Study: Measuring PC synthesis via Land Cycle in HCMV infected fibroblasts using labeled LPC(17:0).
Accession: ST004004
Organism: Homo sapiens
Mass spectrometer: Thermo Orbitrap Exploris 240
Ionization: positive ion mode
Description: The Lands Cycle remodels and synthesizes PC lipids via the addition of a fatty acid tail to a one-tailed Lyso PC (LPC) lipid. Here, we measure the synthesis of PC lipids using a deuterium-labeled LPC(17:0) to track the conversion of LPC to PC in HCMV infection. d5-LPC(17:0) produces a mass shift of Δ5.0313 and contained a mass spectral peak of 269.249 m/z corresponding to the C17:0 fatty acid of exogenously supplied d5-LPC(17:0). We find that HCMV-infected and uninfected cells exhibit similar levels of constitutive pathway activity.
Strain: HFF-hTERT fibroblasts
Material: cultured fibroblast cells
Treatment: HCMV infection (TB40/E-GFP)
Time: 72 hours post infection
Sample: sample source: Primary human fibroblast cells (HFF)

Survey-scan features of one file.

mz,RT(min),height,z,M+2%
687.1994,7.22,1.3e5,-,-
796.5241,7.23,3.7e5,1,-
723.5623,7.23,2.5e5,-,-
702.5424,7.23,2.4e5,-,-
838.5085,7.23,2.4e5,-,-
485.2725,7.23,2.1e5,-,-
489.4152,7.23,1.8e5,-,-
698.5112,7.25,3.0e5,-,-
806.0234,7.25,1.2e5,-,-
497.3816,7.25,1.1e5,-,-
728.6028,7.26,4.7e5,-,-
715.5459,7.26,3.2e5,-,-
856.5042,7.26,2.8e5,-,-
828.5114,7.26,2.4e5,-,-
840.5735,7.27,4.7e5,-,-
1073.3071,7.27,4.4e5,-,-
1251.8301,7.27,3.1e5,-,-
1323.8505,7.27,2.2e5,-,-
616.4625,7.27,1.8e5,-,-
484.3842,7.27,1.5e5,-,-
699.2552,7.27,1.3e5,-,-
736.5264,7.29,5.1e5,1,-
1072.3065,7.29,4.1e5,-,-
696.4934,7.29,4.0e5,1,-
802.0371,7.29,1.5e5,-,-
420.2190,7.29,1.1e5,-,-
1128.7374,7.30,4.1e5,1,-
854.5655,7.30,4.0e5,-,-
718.4757,7.30,1.5e5,-,-
752.5190,7.31,3.5e5,1,-
572.4880,7.31,2.7e5,-,-
556.5294,7.31,2.7e5,-,-
692.5219,7.33,4.7e5,1,-
541.4460,7.33,4.2e5,1,-
426.3658,7.33,3.8e5,-,-
891.6781,7.33,2.4e5,-,-
788.6149,7.33,1.9e5,-,-
359.2046,7.34,2.5e5,-,-
1107.7593,7.34,2.4e5,-,-
833.2399,7.34,1.7e5,-,-
934.6360,7.36,4.8e5,1,-
786.4828,7.36,2.9e5,-,-
939.5916,7.36,2.8e5,-,-
862.5545,7.36,2.5e5,-,-
573.4915,7.36,1.5e5,-,-
631.4151,7.36,1.4e5,-,-
804.5740,7.36,1.2e5,-,-
828.5739,7.37,3.4e5,-,-
776.5191,7.37,2.9e5,-,-
898.5525,7.37,2.1e5,-,-
853.5273,7.37,1.8e5,-,-
274.2739,7.37,1.7e5,-,-
1100.9405,7.38,3.7e5,-,-
578.5309,7.38,3.3e5,-,-
798.5901,7.38,2.4e5,-,-
536.4000,7.38,1.1e5,-,-
1098.0117,7.39,5.2e5,-,-
858.5994,7.39,3.1e5,-,-
664.6393,7.39,3.1e5,-,-
582.5564,7.39,2.6e5,-,-
586.4379,7.39,2.1e5,-,-
705.5793,7.39,1.4e5,-,-
1485.9528,7.41,5.1e5,-,-
762.4825,7.41,4.9e5,-,-
1472.0438,7.41,3.5e5,-,-
836.4774,7.41,2.8e5,-,-
562.4098,7.41,2.2e5,-,-
1531.0846,7.41,2.1e5,-,-
756.4931,7.43,4.2e5,-,-
818.5061,7.43,3.7e5,-,-
736.5420,7.43,3.2e5,-,-
483.2716,7.43,2.9e5,-,-
419.2621,7.43,1.6e5,-,-
693.5616,7.45,4.4e5,-,-
1458.0503,7.45,4.0e5,1,-
707.4903,7.45,3.3e5,-,-
520.3630,7.45,3.0e5,-,-
701.4089,7.45,2.7e5,-,-
819.6573,7.45,2.1e5,-,-
1492.0704,7.46,2.5e5,-,-
450.3575,7.46,2.4e5,-,-
526.3159,7.46,2.2e5,-,-
823.5429,7.46,2.0e5,-,-
698.2545,7.46,1.9e5,-,-
1469.0768,7.47,2.2e5,-,-
768.5787,7.49,5.1e5,-,-
1490.0535,7.49,2.7e5,-,-
1484.1057,7.50,5.1e5,-,-
688.5272,7.50,5.1e5,1,-
1385.8461,7.50,3.6e5,1,-
609.5234,7.50,3.4e5,-,-
829.6784,7.50,3.2e5,-,-
1479.1178,7.50,3.1e5,-,-
788.4986,7.50,2.8e5,-,-
804.5741,7.50,2.3e5,-,-
1532.1026,7.51,4.9e5,1,103
788.5558,7.51,4.4e5,-,-
1543.1486,7.53,3.1e5,-,-
502.4100,7.54,3.7e5,-,-
611.1836,7.54,2.3e5,-,-
1516.0713,7.55,4.4e5,-,-
228.9659,7.55,2.7e5,-,-
942.5823,7.57,3.3e5,-,-
844.6412,7.57,3.1e5,-,-
1514.1074,7.58,4.8e5,-,-
843.5923,7.59,4.3e5,-,-
707.5773,7.59,3.9e5,-,-
738.6230,7.59,3.3e5,-,-
798.0423,7.61,4.5e5,-,-
746.5957,7.61,4.3e5,-,-
1576.1252,7.61,3.4e5,-,-
869.6726,7.62,4.0e5,-,-
677.5303,7.64,4.2e5,-,-
870.5515,7.64,2.1e5,-,-
841.5276,7.65,3.8e5,-,-
714.5428,7.65,3.0e5,-,-
778.5345,7.66,4.4e5,-,-
836.5412,7.66,3.0e5,-,-
815.5613,7.66,2.7e5,-,-
809.0827,7.68,5.0e5,-,-
785.0845,7.68,4.3e5,-,-
825.5583,7.69,4.5e5,-,-
866.5396,7.69,4.1e5,-,-
624.6396,7.69,3.7e5,-,-
564.4313,7.69,2.6e5,-,-
900.5681,7.69,2.5e5,-,-
821.0829,7.69,2.2e5,-,-
861.6181,7.70,5.0e5,-,-
613.1808,7.70,1.7e5,-,-
840.5721,7.72,3.0e5,-,-
1117.7787,7.72,2.6e5,-,-
274.2739,7.72,1.5e5,-,-
1152.8152,7.73,4.9e5,-,-
1200.7756,7.73,4.6e5,1,-
1182.7654,7.73,4.6e5,1,45
641.5456,7.73,3.7e5,-,-
780.5892,7.73,2.8e5,-,-
597.5087,7.73,2.5e5,-,-
756.6341,7.73,2.3e5,-,-
1428.0762,7.73,2.3e5,-,-
848.5553,7.73,1.8e5,-,-
561.5237,7.74,4.9e5,1,-
820.5820,7.74,4.3e5,-,-
1488.1352,7.74,3.0e5,-,-
636.5921,7.76,3.1e5,1,-
864.5702,7.76,2.8e5,-,-
740.4986,7.76,2.6e5,-,-
789.5451,7.76,2.1e5,-,-
691.5458,7.76,1.8e5,-,-
838.5562,7.76,1.8e5,-,-
422.2173,7.76,1.6e5,-,-
848.6150,7.76,1.6e5,-,-
777.5466,7.76,1.4e5,-,-
762.5268,7.77,1.9e5,-,-
798.6552,7.78,3.1e5,-,-
826.6216,7.78,2.6e5,-,-
859.6004,7.78,2.6e5,-,-
802.5729,7.78,2.3e5,-,-
278.2452,7.78,1.4e5,-,-
251.1641,7.78,1.3e5,-,-
531.4447,7.80,3.6e5,-,-
782.6493,7.80,2.8e5,-,-
804.6315,7.80,2.6e5,-,-
844.6050,7.80,2.5e5,-,-
781.6185,7.80,2.4e5,-,-
568.5660,7.80,2.3e5,-,-
562.4100,7.80,2.2e5,-,-
742.5352,7.80,2.2e5,-,-
835.5255,7.80,1.6e5,-,-
757.5932,7.81,1.2e5,-,-
858.5967,7.82,5.0e5,-,-
818.5895,7.82,4.2e5,-,-
419.3155,7.82,2.5e5,-,-
862.5540,7.82,1.4e5,-,-
479.3923,7.82,1.2e5,-,-
820.5213,7.84,4.4e5,-,-
601.5228,7.84,2.3e5,-,-
865.5733,7.84,1.6e5,-,-
762.5402,7.85,2.9e5,-,-
1154.9735,7.85,2.4e5,1,-
864.5087,7.85,2.0e5,-,-
569.4771,7.86,5.0e5,1,-
611.5393,7.86,3.1e5,-,-
756.5893,7.86,2.7e5,-,-
819.5926,7.86,1.9e5,-,-
642.5296,7.86,1.9e5,-,-
489.4153,7.86,1.3e5,-,-
1356.9082,7.88,3.5e5,1,-
1544.1040,7.88,2.8e5,1,-
1504.1088,7.88,1.6e5,-,-
882.5198,7.88,1.5e5,-,-
782.6210,7.88,1.3e5,-,-
1122.7862,7.89,5.1e5,1,-
968.6994,7.89,4.8e5,1,-
1520.1021,7.89,4.5e5,1,74
667.6706,7.89,3.0e5,-,-
808.5244,7.89,2.1e5,-,-
592.5466,7.89,1.9e5,-,-
1563.1157,7.89,1.9e5,-,-
1542.0822,7.89,1.8e5,-,-
